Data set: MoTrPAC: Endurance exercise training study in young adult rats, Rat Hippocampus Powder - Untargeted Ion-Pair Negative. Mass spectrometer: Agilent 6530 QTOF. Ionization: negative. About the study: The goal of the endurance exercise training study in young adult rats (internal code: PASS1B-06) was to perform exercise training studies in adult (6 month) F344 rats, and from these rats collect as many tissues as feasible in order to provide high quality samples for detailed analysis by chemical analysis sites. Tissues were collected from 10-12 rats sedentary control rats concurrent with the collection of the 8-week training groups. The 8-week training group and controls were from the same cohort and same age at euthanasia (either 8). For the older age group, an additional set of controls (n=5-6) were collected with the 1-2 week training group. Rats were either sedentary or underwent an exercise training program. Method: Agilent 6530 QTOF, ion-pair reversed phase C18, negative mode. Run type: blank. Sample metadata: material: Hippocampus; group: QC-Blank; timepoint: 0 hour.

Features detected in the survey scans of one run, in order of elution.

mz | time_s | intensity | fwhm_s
889.641 | 1024 | 8.9e2 | 22
848.656 | 1024 | 7.0e2 | 10
834.531 | 1024 | 6.6e2 | 8
620.199 | 1024 | 6.5e2 | 7
1030.877 | 1025 | 1.5e3 | 10
852.512 | 1025 | 1.3e3 | 11
757.550 | 1025 | 9.4e2 | 20
776.569 | 1025 | 8.9e2 | 10
1081.820 | 1025 | 8.7e2 | 18
711.665 | 1025 | 7.5e2 | 14
833.661 | 1025 | 6.7e2 | 26
925.556 | 1026 | 1.1e3 | 20
950.563 | 1026 | 1.0e3 | 19
931.541 | 1026 | 8.2e2 | 9
839.569 | 1026 | 6.4e2 | 17
719.542 | 1026 | 6.1e2 | 18
414.330 | 1027 | 1.5e3 | 15
907.482 | 1027 | 1.2e3 | 27
813.597 | 1027 | 9.5e2 | 4
926.568 | 1028 | 1.1e3 | 12
572.315 | 1028 | 1.1e3 | 10
836.622 | 1028 | 1.0e3 | 21
769.546 | 1028 | 8.5e2 | 30
837.567 | 1028 | 8.3e2 | 19
1026.521 | 1028 | 7.5e2 | 9
650.478 | 1028 | 6.2e2 | 8
893.638 | 1029 | 8.7e2 | 13
1030.657 | 1029 | 7.8e2 | 7
566.101 | 1029 | 7.7e2 | 10
675.023 | 1029 | 7.4e2 | 10
835.051 | 1029 | 7.2e2 | 4
947.546 | 1030 | 1.5e3 | 7
850.640 | 1030 | 9.2e2 | 20
815.550 | 1030 | 8.8e2 | 4
716.598 | 1030 | 8.4e2 | 14
761.805 | 1030 | 8.2e2 | 12
618.299 | 1030 | 7.8e2 | 17
965.514 | 1030 | 6.8e2 | 14
744.616 | 1031 | 1.3e3 | 10
593.020 | 1031 | 1.2e3 | 32
